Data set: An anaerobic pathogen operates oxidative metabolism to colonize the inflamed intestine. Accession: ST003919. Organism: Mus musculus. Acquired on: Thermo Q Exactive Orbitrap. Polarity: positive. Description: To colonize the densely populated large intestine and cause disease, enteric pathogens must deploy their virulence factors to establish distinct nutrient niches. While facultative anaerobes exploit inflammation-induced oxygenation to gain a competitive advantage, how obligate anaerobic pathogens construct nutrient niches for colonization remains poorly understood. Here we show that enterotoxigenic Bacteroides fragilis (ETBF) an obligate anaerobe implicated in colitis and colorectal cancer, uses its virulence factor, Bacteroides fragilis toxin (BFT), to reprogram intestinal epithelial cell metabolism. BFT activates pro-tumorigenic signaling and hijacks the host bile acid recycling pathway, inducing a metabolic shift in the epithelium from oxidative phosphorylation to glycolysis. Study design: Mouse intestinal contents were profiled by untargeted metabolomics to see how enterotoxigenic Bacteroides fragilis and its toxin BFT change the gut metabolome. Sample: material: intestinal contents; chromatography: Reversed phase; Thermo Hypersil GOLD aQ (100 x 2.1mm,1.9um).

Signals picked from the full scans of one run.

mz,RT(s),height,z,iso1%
212.103,114,4.8e6,1,10
259.092,114,1.5e6,1,15
307.122,114,9.3e5,1,18
247.129,115,1.9e6,1,11
127.050,115,1.2e6,-,-
159.149,115,1.3e6,1,12
410.167,115,2.1e6,1,21
273.144,115,1.3e6,1,14
186.076,116,1.2e6,1,11
154.050,116,1.0e6,1,8
203.139,116,5.9e6,1,9
118.086,116,2.0e6,-,-
251.106,116,7.5e5,1,13
215.139,117,2.7e6,1,11
261.145,118,6.2e6,1,11
151.097,118,2.7e6,-,-
108.545,118,1.4e6,-,-
288.203,118,1.3e6,-,-
456.171,118,1.1e6,1,17
285.083,118,9.6e5,1,12
141.959,118,8.2e5,-,-
85.085,118,1.7e6,-,-
196.064,118,1.3e6,-,-
347.192,118,9.6e5,1,17
150.055,119,2.1e6,1,9
151.097,119,3.7e6,1,7
182.081,119,2.0e6,1,10
173.079,119,8.0e5,-,-
168.123,119,2.0e6,1,7
196.064,120,4.3e6,1,7
269.113,120,2.2e6,1,13
126.022,120,1.3e6,-,-
221.092,121,1.2e6,1,11
226.119,121,2.8e6,2,22
190.107,121,2.6e6,-,-
737.320,121,2.3e6,1,31
369.164,122,1.2e6,2,29
451.230,122,9.9e5,1,21
160.076,122,8.5e5,-,-
182.129,122,8.3e5,1,12
